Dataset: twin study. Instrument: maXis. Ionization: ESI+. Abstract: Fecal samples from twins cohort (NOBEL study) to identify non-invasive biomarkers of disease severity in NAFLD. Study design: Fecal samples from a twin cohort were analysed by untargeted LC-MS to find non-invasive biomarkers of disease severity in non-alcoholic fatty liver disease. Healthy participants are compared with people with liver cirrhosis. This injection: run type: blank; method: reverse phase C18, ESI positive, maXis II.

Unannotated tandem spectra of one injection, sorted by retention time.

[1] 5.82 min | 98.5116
m/z (Th): 77.0420,77.9972,85.0240,87.0041,88.0035,91.8751,96.0085
Intensity: 48,51,43,999,76,54,450

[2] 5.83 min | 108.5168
m/z (Th): 77.9985,85.0064,86.0056,86.9792,87.0038,88.0042,90.9068,95.0138,96.0090,98.0141,105.0186
Intensity: 62,25,81,32,988,31,21,62,999,45,98

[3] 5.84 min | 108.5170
m/z (Th): 77.9986,82.9962,86.0054,87.0040,90.9044,90.9464,95.0107,96.0090,98.0150,99.0122,99.9479,102.9613,104.0103,105.0141
Intensity: 159,22,235,999,51,28,186,976,40,27,69,32,23,226

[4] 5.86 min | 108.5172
m/z (Th): 78.0009,86.0057,87.0043,95.0106,96.0087,97.0107,98.0145,104.0207,105.0127
Intensity: 44,244,999,63,721,23,33,23,41

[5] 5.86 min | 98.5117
m/z (Th): 77.9988,81.9329,87.0038,87.1051,90.9454,95.0104,96.0097,97.0112
Intensity: 70,28,967,23,20,45,999,134

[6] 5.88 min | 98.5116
m/z (Th): 78.0000,86.0048,87.0034,88.0021,89.9404,90.9481,93.0028,96.0081,96.0834,97.0105
Intensity: 37,70,999,56,50,145,59,806,26,302

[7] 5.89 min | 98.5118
m/z (Th): 79.0561,86.0062,87.0042,87.0937,88.0067,95.9700,96.0094,97.0112
Intensity: 71,231,802,65,59,38,999,279

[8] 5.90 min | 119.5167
m/z (Th): 88.9683,90.9505,94.0096,96.0087,96.9991,105.0121,108.0123,112.9672,113.9598,114.9485,116.9741,117.0109
Intensity: 188,341,376,729,435,306,588,458,435,423,212,999

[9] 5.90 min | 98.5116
m/z (Th): 74.9750,77.9955,82.9983,86.0069,87.0045,90.9473,96.0094,97.0106
Intensity: 47,68,58,35,999,137,559,217

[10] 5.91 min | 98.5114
m/z (Th): 83.9999,86.0068,87.0034,88.0040,89.0021,90.9454,95.0094,96.0083,97.0087
Intensity: 45,36,705,44,45,57,64,999,91

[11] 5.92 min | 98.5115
m/z (Th): 86.0068,87.0030,88.0045,95.0105,95.9820,96.0089,97.0098
Intensity: 58,796,49,53,69,999,153

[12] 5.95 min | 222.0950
m/z (Th): 113.9650,123.9975,126.9946,134.9882,136.9961,149.0076,151.0028,159.9668,163.1202,169.0425,171.0141,178.0409,190.9630,200.9744
Intensity: 948,717,999,397,461,384,410,717,397,807,973,819,410,973

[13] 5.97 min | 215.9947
m/z (Th): 116.0008,131.9731,132.9660,135.9272,150.9700,151.9385,155.9700,173.9832,174.9530,175.9863,191.1526,191.9943,192.0947,212.0092
Intensity: 143,338,120,165,342,210,98,999,131,98,131,390,113,150

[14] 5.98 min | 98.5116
m/z (Th): 86.0055,87.0039,88.0016,90.9406,96.0085,97.0085
Intensity: 84,863,38,30,999,146

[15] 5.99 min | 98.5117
m/z (Th): 86.0062,87.0032,88.0035,89.9374,90.9460,92.9484,96.0084,97.0100
Intensity: 64,999,196,37,64,28,707,164

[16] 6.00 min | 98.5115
m/z (Th): 77.9971,86.0070,87.0041,87.1077,88.0025,89.9489,90.9469,95.8899,96.0091,97.0100
Intensity: 40,49,999,46,27,21,24,21,892,187

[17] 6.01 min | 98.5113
m/z (Th): 86.0076,87.0044,88.0017,88.9510,90.9436,96.0082,97.0093
Intensity: 212,999,121,98,114,918,307

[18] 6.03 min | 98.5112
m/z (Th): 74.9351,77.9972,86.0051,87.0031,88.0032,88.9516,90.9490,92.9457,95.0114,95.9868,96.0088,96.0365,96.0682,97.0097
Intensity: 33,55,108,999,120,42,41,41,81,52,555,58,53,111

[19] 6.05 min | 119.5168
m/z (Th): 87.0045,89.9543,90.9029,90.9503,96.0088,96.8672,98.9629,105.0388,108.1130,113.9615,114.9772,116.9861,117.0486,118.0167
Intensity: 436,309,926,745,999,291,381,490,363,763,436,345,363,400

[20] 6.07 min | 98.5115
m/z (Th): 76.9996,82.9927,87.0043,88.0041,90.9432,90.9598,96.0081,96.1102,97.0026
Intensity: 44,45,951,95,27,45,999,35,41

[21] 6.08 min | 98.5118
m/z (Th): 78.0012,81.9613,86.0053,87.0040,88.0038,96.0089,97.0106
Intensity: 61,32,106,999,51,679,226

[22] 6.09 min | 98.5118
m/z (Th): 77.9977,79.0000,86.0056,87.0046,87.1056,88.0084,96.0090,97.0057
Intensity: 121,48,140,999,57,107,720,155

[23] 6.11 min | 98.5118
m/z (Th): 77.9991,86.0062,87.0044,89.9407,90.9479,95.0167,96.0092,97.0092
Intensity: 45,22,984,58,60,57,999,252

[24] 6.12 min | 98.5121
m/z (Th): 86.0045,87.0042,88.0046,89.9635,90.9479,95.0115,96.0095,97.0089
Intensity: 68,999,90,28,59,181,692,152

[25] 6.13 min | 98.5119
m/z (Th): 78.0025,86.0038,87.0036,88.0040,90.9489,95.0107,96.0091
Intensity: 48,42,999,170,21,122,616

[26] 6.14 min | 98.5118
m/z (Th): 86.0071,87.0039,88.0052,89.9494,90.0077,90.9458,96.0089,97.0066
Intensity: 83,984,58,26,51,73,999,89

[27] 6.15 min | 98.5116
m/z (Th): 83.0001,86.0062,87.0052,88.0049,90.9456,95.0109,96.0091,97.0098
Intensity: 73,141,999,229,53,93,633,225

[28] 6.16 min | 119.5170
m/z (Th): 77.9213,89.9627,96.0151,98.9477,105.0130,107.9712,108.0076,112.9772,113.9635,117.0149
Intensity: 235,588,270,259,999,270,294,329,611,458

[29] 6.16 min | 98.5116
m/z (Th): 74.9397,86.0064,87.0034,95.0129,96.0089,97.0089
Intensity: 31,81,695,39,999,33

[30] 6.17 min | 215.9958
m/z (Th): 92.9009,131.9731,132.9588,149.9834,150.9576,151.9403,151.9820,155.9779,173.9833,174.9812,175.9872,191.9691,191.9943,192.9994
Intensity: 114,156,114,220,126,301,129,150,304,111,111,120,999,232

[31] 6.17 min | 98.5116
m/z (Th): 86.0069,87.0040,88.0031,90.9422,94.0002,95.0155,96.0097,97.0101
Intensity: 42,999,45,49,47,59,612,271

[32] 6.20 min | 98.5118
m/z (Th): 77.9989,86.0059,87.0039,88.0044,88.0195,90.0056,95.0112,96.0086,97.0105
Intensity: 32,34,779,36,27,27,41,999,80

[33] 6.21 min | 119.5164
m/z (Th): 88.9657,89.9691,96.0053,100.9383,103.9412,106.0306,107.0200,108.0131,108.9111,113.9408,113.9637,115.9662,116.9741,117.0159
Intensity: 225,162,232,155,176,239,183,106,162,134,267,155,113,999

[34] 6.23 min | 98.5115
m/z (Th): 77.0105,78.9988,87.0042,88.0036,90.0066,90.9463,92.9434,96.0087,97.0094
Intensity: 71,69,909,248,69,90,52,999,215

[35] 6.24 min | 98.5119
m/z (Th): 77.9977,87.0046,88.0017,90.9469,95.0132,96.0090,97.0092
Intensity: 56,583,52,59,38,999,86

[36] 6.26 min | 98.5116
m/z (Th): 77.9997,86.0028,86.9115,87.0043,88.0054,89.9467,95.0107,96.0090,96.1172,97.0101
Intensity: 82,33,37,951,25,28,71,999,37,190

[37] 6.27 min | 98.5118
m/z (Th): 77.9988,86.0064,87.0044,87.0730,88.0114,90.9500,96.0082,97.0098
Intensity: 77,108,906,35,62,73,999,247

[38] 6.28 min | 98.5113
m/z (Th): 74.9367,77.9955,87.0032,88.0030,90.9476,94.0119,96.0081,96.1265,97.0083
Intensity: 52,26,999,90,79,49,909,48,191

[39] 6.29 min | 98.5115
m/z (Th): 77.9963,78.9991,87.0039,89.9391,90.9372,95.0100,96.0085,97.0113
Intensity: 50,43,999,33,32,69,861,152

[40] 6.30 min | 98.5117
m/z (Th): 77.9977,78.9994,81.9389,86.9816,87.0034,87.0923,87.9683,88.0222,89.0014,90.9457,92.9448,95.0138,96.0095
Intensity: 97,55,41,44,999,36,34,48,45,128,20,83,893

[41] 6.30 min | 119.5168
m/z (Th): 96.0073,97.0099,98.9465,105.0134,106.0341,108.0169,108.9141,109.0260,113.9619,114.9700,115.9645,116.0249,117.0153,117.9374
Intensity: 758,229,294,627,281,346,157,320,633,163,183,248,999,183

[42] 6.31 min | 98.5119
m/z (Th): 78.9974,87.0051,88.0075,89.0029,90.9499,95.0066,96.0086
Intensity: 26,510,61,31,69,36,999

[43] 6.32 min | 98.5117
m/z (Th): 74.9360,77.9978,87.0029,88.0045,88.9516,90.9467,95.0159,96.0083,97.0097
Intensity: 24,117,999,108,21,83,44,808,110

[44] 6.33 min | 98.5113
m/z (Th): 74.9374,77.9990,86.9778,87.0034,88.0086,89.9628,90.0989,90.9463,95.0117,96.0086,97.0090
Intensity: 40,152,33,999,65,74,63,81,49,990,267

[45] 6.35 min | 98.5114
m/z (Th): 74.9398,77.9978,87.0034,88.9307,90.9484,95.0110,96.0084,96.1312,97.0080
Intensity: 21,49,796,21,57,92,999,24,114

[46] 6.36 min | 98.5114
m/z (Th): 77.0091,87.0036,87.0968,89.9366,89.9625,90.0089,90.9455,92.9430,95.0112,95.9733,96.0078,96.1081,97.0098
Intensity: 21,819,43,25,33,40,40,31,72,40,999,28,142

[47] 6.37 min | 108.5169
m/z (Th): 77.0010,77.9994,82.9961,86.0044,87.0039,87.1233,90.9477,95.0119,96.0088,98.0134,99.9499,104.0156,105.0149,106.0129
Intensity: 22,66,25,165,893,26,69,265,999,44,32,58,122,21

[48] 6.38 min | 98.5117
m/z (Th): 86.0054,86.8701,87.0032,88.0050,90.9501,95.0116,96.0092,97.0089
Intensity: 66,55,999,180,158,156,851,166

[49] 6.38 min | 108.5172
m/z (Th): 86.0054,87.0042,90.9476,95.0139,96.0087,98.0126,98.9510,99.9487,104.0181,105.0138
Intensity: 185,999,29,132,686,55,23,44,29,131

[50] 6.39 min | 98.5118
m/z (Th): 86.0059,86.9344,87.0041,87.1117,88.0067,89.9450,90.9471,93.9963,96.0090,97.0104
Intensity: 132,44,999,53,37,44,33,29,364,186

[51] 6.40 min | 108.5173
m/z (Th): 77.0017,78.0005,86.0055,86.9220,87.0039,95.0099,96.0091,98.0119,99.9458,103.8635,104.0153,105.0145,106.0170
Intensity: 46,99,177,24,999,97,738,57,34,25,56,103,31

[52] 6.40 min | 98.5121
m/z (Th): 83.9975,87.0048,87.0707,88.0140,90.9470,95.0119,96.0104,97.0098
Intensity: 40,936,40,27,27,47,999,145

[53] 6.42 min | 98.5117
m/z (Th): 77.9999,87.0039,88.0056,90.9463,95.0116,96.0086,97.0078
Intensity: 100,999,49,159,47,970,167

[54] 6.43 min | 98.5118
m/z (Th): 77.9999,86.0076,87.0033,87.0691,88.0021,95.0111,96.0089,97.0109
Intensity: 93,41,812,50,36,28,999,120

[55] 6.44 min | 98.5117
m/z (Th): 77.9985,86.0054,87.0031,89.0038,96.0092,97.0096
Intensity: 168,67,482,71,999,210

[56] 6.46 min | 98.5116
m/z (Th): 77.9976,86.9757,87.0040,90.9504,96.0088
Intensity: 48,29,976,107,999

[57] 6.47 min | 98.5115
m/z (Th): 87.0041,88.0044,88.9543,90.9451,95.0080,96.0084,97.0080
Intensity: 757,113,34,71,38,999,152

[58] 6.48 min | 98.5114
m/z (Th): 77.0001,77.9971,86.0072,87.0039,89.0023,89.9470,90.9490,95.0023,96.0083,97.0094
Intensity: 57,65,76,999,85,35,61,50,874,174

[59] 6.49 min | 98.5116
m/z (Th): 77.9985,87.0036,88.0005,90.9458,95.0113,96.0084,96.1022,97.0088
Intensity: 78,999,68,63,162,991,22,278

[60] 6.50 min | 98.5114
m/z (Th): 77.9995,80.9373,86.0051,87.0043,89.0046,90.9473,95.0104,96.0087,97.0088
Intensity: 83,55,102,999,45,92,54,818,391

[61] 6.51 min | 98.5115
m/z (Th): 77.9994,79.0004,81.9386,87.0038,90.9497,94.9974,96.0075,97.0107
Intensity: 64,61,44,340,64,50,999,138

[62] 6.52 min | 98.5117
m/z (Th): 77.9996,86.0040,87.0040,88.0042,95.0103,95.9613,96.0093,96.0857,97.0088
Intensity: 52,52,947,105,91,53,999,27,172

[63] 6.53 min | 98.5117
m/z (Th): 82.9965,87.0035,90.9449,95.0119,96.0084,96.0999,97.0098
Intensity: 56,942,23,30,999,32,201

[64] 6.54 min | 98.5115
m/z (Th): 77.0019,77.9253,77.9960,82.9948,86.0006,87.0042,89.9588,95.0075,96.0090
Intensity: 106,59,180,91,192,999,74,174,940

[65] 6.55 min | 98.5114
m/z (Th): 78.0004,82.0663,86.0072,87.0037,88.0000,88.9993,89.9384,90.9471,95.0099,96.0087,96.9162,97.0096
Intensity: 141,74,58,999,60,60,51,125,83,962,46,245

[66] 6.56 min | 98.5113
m/z (Th): 77.9985,86.0064,87.0041,87.0888,89.9620,90.9481,95.0127,96.0090,96.0805,97.0088
Intensity: 86,62,999,31,34,22,36,673,40,86

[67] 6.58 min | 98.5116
m/z (Th): 77.9977,84.0035,87.0037,88.0045,95.0114,96.0078,97.0066
Intensity: 34,59,999,49,39,837,110

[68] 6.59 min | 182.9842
m/z (Th): 97.9645,102.9479,116.9394,126.9703,133.9585,141.9586,146.9743,148.9800,159.9373,159.9674,160.9691,172.0529,177.9807,179.9815
Intensity: 102,262,99,90,71,305,113,93,76,999,96,87,172,215

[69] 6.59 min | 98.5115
m/z (Th): 77.9999,86.0484,87.0033,88.0043,89.9627,90.9446,96.0088,97.0083
Intensity: 84,38,490,42,24,39,999,208

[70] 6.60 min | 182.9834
m/z (Th): 90.9481,99.9555,102.9480,106.9430,108.9599,113.9613,115.9451,117.9557,124.9558,131.9767,140.9547,141.9574,155.9691,159.9689
Intensity: 114,63,101,88,50,116,50,60,58,121,104,171,61,999

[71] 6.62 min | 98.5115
m/z (Th): 86.0061,86.9808,87.0038,87.0585,88.0021,95.0134,96.0080,96.8644,96.9232,97.0103
Intensity: 86,23,999,47,132,46,958,34,28,40

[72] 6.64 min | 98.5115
m/z (Th): 86.0014,87.0038,88.0054,95.0111,96.0080,97.0088
Intensity: 39,999,60,92,884,262

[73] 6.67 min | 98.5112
m/z (Th): 77.9979,86.0065,86.1092,87.0025,88.0021,88.9466,90.9496,95.0102,96.0076,97.0080
Intensity: 143,74,35,999,151,54,37,84,905,69

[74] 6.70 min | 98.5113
m/z (Th): 87.0035,87.0809,90.9461,95.9007,96.0085,97.0099
Intensity: 999,44,31,62,828,178

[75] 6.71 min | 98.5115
m/z (Th): 77.9987,87.0039,88.0036,88.9553,90.9470,95.0114,96.0088,97.0101
Intensity: 52,999,54,26,52,116,858,113

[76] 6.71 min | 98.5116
m/z (Th): 74.9380,86.0119,87.0042,87.1055,88.0038,88.9515,90.9445,96.0092,96.1219,97.0106
Intensity: 22,29,863,35,46,23,50,999,32,161

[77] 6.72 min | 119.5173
m/z (Th): 76.9342,87.0047,96.0079,98.9610,105.0659,108.0110,111.9735,112.9705,113.9578,117.0113
Intensity: 511,837,651,511,488,720,929,581,999,511

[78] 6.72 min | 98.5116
m/z (Th): 77.9979,86.0069,87.0039,88.0028,88.9523,90.9476,95.0095,96.0083,97.0096
Intensity: 149,41,783,93,47,45,50,999,198

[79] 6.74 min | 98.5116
m/z (Th): 78.0026,86.0087,87.0046,87.1024,88.0050,95.0117,96.0090,96.8648,97.0098
Intensity: 153,150,944,89,355,260,999,116,193

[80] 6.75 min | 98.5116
m/z (Th): 77.9991,78.9998,87.0046,88.0026,90.0044,90.9485,95.0124,96.0086,97.0114
Intensity: 30,31,999,68,28,47,28,567,97

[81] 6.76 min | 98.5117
m/z (Th): 78.0004,87.0042,87.9971,96.0088,96.1131,97.0088
Intensity: 75,946,63,999,35,128

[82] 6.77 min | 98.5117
m/z (Th): 78.0000,86.0053,87.0039,87.0616,87.0857,88.0047,95.9013,96.0085,97.0093
Intensity: 23,86,744,24,24,76,21,999,188

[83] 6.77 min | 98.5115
m/z (Th): 76.9534,77.9983,78.9992,87.0036,88.0051,89.9482,90.0083,90.9472,96.0089,97.0078
Intensity: 26,88,27,999,42,24,24,83,876,66

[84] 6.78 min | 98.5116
m/z (Th): 77.9991,87.0035,88.0041,96.0089,97.0081
Intensity: 194,634,56,999,230

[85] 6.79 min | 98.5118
m/z (Th): 77.9991,83.0002,86.0070,87.0039,89.1111,95.0099,96.0091,97.0089
Intensity: 97,21,37,948,21,66,999,127

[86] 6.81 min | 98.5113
m/z (Th): 86.0074,87.0035,88.0044,90.9479,93.0080,95.0106,96.0084,97.0070
Intensity: 26,999,45,60,24,95,943,67

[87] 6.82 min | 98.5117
m/z (Th): 87.0038,88.0042,90.9433,95.0126,96.0091,97.0084
Intensity: 923,117,68,54,999,165

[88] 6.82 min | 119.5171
m/z (Th): 78.9989,89.9574,90.9037,94.0098,96.0063,97.0086,105.0174,108.0084,113.9496,113.9647,114.9643,116.0008,116.0268,117.0154
Intensity: 408,605,381,315,368,460,355,933,421,657,381,644,315,999

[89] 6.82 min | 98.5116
m/z (Th): 87.0044,87.0439,87.1009,88.9458,90.9486,96.0090,96.1113,97.0092
Intensity: 764,33,29,56,38,999,27,87

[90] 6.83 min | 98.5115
m/z (Th): 77.9991,87.0039,90.9431,96.0088,97.0092
Intensity: 59,999,35,722,126

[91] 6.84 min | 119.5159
m/z (Th): 88.9667,89.9615,90.9459,91.0582,96.0093,105.0165,107.0186,108.0084,109.0261,111.9650,112.9789,113.9622,117.0141,117.1503
Intensity: 83,65,234,101,105,105,249,364,87,123,94,379,999,79
